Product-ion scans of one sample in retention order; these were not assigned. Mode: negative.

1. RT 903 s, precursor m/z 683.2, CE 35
341.2	100

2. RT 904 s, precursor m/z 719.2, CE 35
335.1	6
341.4	13
359.1	4
377.3	100
392.9	3
436.1	3
478.7	2
497.0	7
527.4	11
538.1	4
555.1	12
574.1	14
598.3	5
599.2	6
628.3	2
629.1	6
634.4	7
658.5	17
659.2	21

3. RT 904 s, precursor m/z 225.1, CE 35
165.0	4
178.9	100
207.1	4

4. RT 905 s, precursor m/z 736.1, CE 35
334.1	2
394.1	7
395.1	3
412.2	4
454.1	100
514.2	4
556.2	21
574.1	41
616.2	3
676.2	32

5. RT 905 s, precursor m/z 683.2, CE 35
341.1	100

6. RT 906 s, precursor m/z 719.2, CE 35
214.1	2
267.9	6
299.1	5
311.1	3
320.5	3
341.1	11
358.0	2
376.2	6
377.3	100
497.0	2
539.0	4
556.2	6
557.3	3
567.3	5
587.2	4
588.1	5
599.1	9
628.1	2
658.2	23
659.1	10

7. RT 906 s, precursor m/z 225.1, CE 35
165.1	2
179.0	100
195.0	2
207.1	6

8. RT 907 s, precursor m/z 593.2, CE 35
179.0	10
221.0	3
251.1	43
281.0	2
323.3	4
341.0	50
383.2	3
412.6	2
425.0	12
443.1	3
503.1	100

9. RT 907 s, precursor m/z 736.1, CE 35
274.0	3
334.1	3
394.1	8
395.1	2
412.1	2
454.2	100
484.2	2
514.1	4
556.2	20
574.2	44
616.2	4
676.2	32

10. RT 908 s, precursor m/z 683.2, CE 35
341.2	100

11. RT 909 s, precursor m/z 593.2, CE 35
179.0	6
221.0	3
250.5	2
251.2	29
323.1	5
341.0	53
424.4	3
425.1	9
443.0	4
503.1	100

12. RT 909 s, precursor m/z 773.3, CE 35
755.8	100

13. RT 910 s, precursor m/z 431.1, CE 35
161.0	5
179.0	2
341.1	100

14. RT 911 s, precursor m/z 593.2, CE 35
179.0	5
221.2	2
251.2	35
280.7	2
323.2	8
341.0	44
425.0	13
443.1	7
503.1	100

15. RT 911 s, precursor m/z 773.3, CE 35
492.2	45
551.9	73
714.0	41
736.1	100

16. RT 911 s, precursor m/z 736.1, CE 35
334.1	2
394.1	8
395.1	3
412.1	4
454.1	100
484.1	2
514.1	4
556.2	17
574.2	42
616.2	3
676.2	33

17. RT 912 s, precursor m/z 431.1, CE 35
161.0	6
179.0	3
341.1	100

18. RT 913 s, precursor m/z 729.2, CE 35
310.3	20
385.2	100
387.3	33
505.3	12
513.4	13
568.2	17
582.1	14
632.2	21
669.8	25
710.6	85

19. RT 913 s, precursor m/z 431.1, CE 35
161.0	5
162.0	3
341.2	45
342.1	95
343.2	100

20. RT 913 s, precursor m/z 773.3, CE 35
654.2	100
676.3	33

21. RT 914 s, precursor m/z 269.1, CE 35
88.9	65
89.9	36
118.6	4
143.1	4
156.7	6
158.0	4
161.8	7
179.0	79
180.1	100
198.1	9
222.2	9
223.5	12
226.0	27
233.9	2
241.0	8
242.4	5
251.4	3
252.2	2

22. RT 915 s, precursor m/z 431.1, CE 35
161.1	6
179.1	2
341.1	100

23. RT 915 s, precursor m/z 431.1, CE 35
161.0	6
162.1	2
163.1	2
179.0	2
341.2	35
342.2	97
343.1	100

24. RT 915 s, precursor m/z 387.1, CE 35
341.2	19
342.1	100

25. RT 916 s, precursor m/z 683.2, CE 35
341.1	100
342.2	35

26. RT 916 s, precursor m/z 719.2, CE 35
276.1	14
341.1	34
377.0	100
378.2	19
378.9	98
438.2	34
503.0	16
511.6	10
527.3	21
552.5	9
593.1	31
600.5	32
631.1	14
701.6	6

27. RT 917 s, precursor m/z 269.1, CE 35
88.9	47
118.9	4
143.0	4
161.0	6
179.0	100

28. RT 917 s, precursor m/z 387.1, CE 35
161.0	3
341.1	100

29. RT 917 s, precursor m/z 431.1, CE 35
161.1	4
341.2	100
342.1	10

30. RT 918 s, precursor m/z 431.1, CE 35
161.0	5
162.0	3
179.0	2
341.2	41
342.2	100
343.2	89

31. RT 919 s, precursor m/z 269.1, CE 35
89.0	46
119.0	3
143.0	3
161.0	7
179.0	100

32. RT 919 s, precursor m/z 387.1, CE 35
161.0	3
341.2	100

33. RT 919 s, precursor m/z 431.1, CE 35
161.1	4
341.2	100
342.2	6

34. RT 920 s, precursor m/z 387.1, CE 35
341.2	11
342.2	100

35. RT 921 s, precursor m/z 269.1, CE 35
88.9	45
118.9	3
130.9	2
143.0	4
161.0	5
178.9	100

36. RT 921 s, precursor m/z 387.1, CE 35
161.1	3
341.1	100

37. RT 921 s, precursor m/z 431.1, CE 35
161.0	4
341.2	100
342.2	5

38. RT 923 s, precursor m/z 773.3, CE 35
284.1	59
431.1	70
505.3	11
578.1	29
587.2	41
592.9	100
737.4	59

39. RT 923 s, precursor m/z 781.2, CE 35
390.4	35
497.5	17
529.2	56
683.0	33
758.3	100

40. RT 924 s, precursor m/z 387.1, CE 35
341.3	16
342.1	100

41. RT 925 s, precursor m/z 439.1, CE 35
143.0	2
161.1	9
179.1	27
219.7	4
229.2	2
258.5	9
259.1	76
262.8	2
272.3	5
277.1	42
319.1	3
323.1	5
341.2	100
349.0	8
374.3	3
379.3	6
393.2	16
395.2	6
403.4	4
421.1	45

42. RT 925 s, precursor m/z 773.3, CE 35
667.5	74
682.9	100

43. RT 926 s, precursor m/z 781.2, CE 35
343.5	42
439.4	60
588.3	42
651.8	78
655.5	100
761.1	57

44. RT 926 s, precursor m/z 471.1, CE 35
161.0	4
178.9	3
341.2	100
387.0	4
424.9	16

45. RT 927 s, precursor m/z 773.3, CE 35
585.0	100
589.0	89

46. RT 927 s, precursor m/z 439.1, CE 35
128.0	2
161.0	19
179.0	14
181.4	2
187.3	2
202.8	2
221.1	3
231.1	4
259.1	91
272.1	3
277.1	67
319.1	5
322.9	5
341.3	100
349.3	5
393.2	10
394.9	7
421.3	46
423.1	2
430.5	3

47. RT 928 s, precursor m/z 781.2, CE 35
343.6	36
349.4	32
438.2	28
439.1	43
690.4	28
712.5	53
745.4	100

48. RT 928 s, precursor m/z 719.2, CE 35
268.0	4
341.4	7
376.1	7
377.2	100
433.3	7
467.4	5
496.3	5
527.2	22
539.3	7
556.3	8
557.5	8
628.4	16
629.2	5
658.4	7
659.1	3
673.3	8

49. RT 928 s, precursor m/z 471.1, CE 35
161.0	5
179.1	5
262.6	2
341.2	100
387.0	6
425.0	14

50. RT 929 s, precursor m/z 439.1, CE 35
161.0	16
179.1	21
259.1	100
263.0	14
277.1	76
289.4	4
319.0	4
331.9	2
341.2	80
349.3	3
360.6	2
363.1	2
390.5	3
393.1	9
393.9	8
395.3	2
421.1	59

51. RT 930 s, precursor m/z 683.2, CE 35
341.1	100

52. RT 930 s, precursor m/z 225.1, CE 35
178.9	100

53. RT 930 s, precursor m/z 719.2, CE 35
211.1	3
214.1	7
267.8	4
341.2	4
375.9	6
377.2	100
400.8	2
496.0	7
510.9	2
556.3	8
557.4	3
573.9	3
593.4	4
599.1	3
629.5	12
658.1	5
659.2	3
674.6	3
701.2	9

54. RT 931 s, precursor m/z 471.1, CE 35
161.0	8
179.0	4
262.8	3
341.2	100
387.0	8
425.0	18

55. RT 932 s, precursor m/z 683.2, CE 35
341.1	100

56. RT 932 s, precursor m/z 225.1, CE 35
165.0	3
179.0	100
207.1	2

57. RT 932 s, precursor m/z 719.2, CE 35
334.0	2
341.5	6
376.4	19
377.3	100
413.4	5
436.3	3
539.4	2
556.2	13
557.1	8
628.9	27
633.9	10
659.3	17

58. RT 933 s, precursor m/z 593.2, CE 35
178.9	3
251.1	37
323.2	5
340.5	4
341.1	42
424.8	11
443.0	3
503.1	100

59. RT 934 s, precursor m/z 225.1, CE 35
179.0	100

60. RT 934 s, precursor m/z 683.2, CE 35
341.2	100

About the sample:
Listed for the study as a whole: food metagenome, blank sample
Mass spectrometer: LTQ-FT (Thermo Fisher Scientific)
This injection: food: Lactic acid bacteria beverages; organism: food metagenome
Data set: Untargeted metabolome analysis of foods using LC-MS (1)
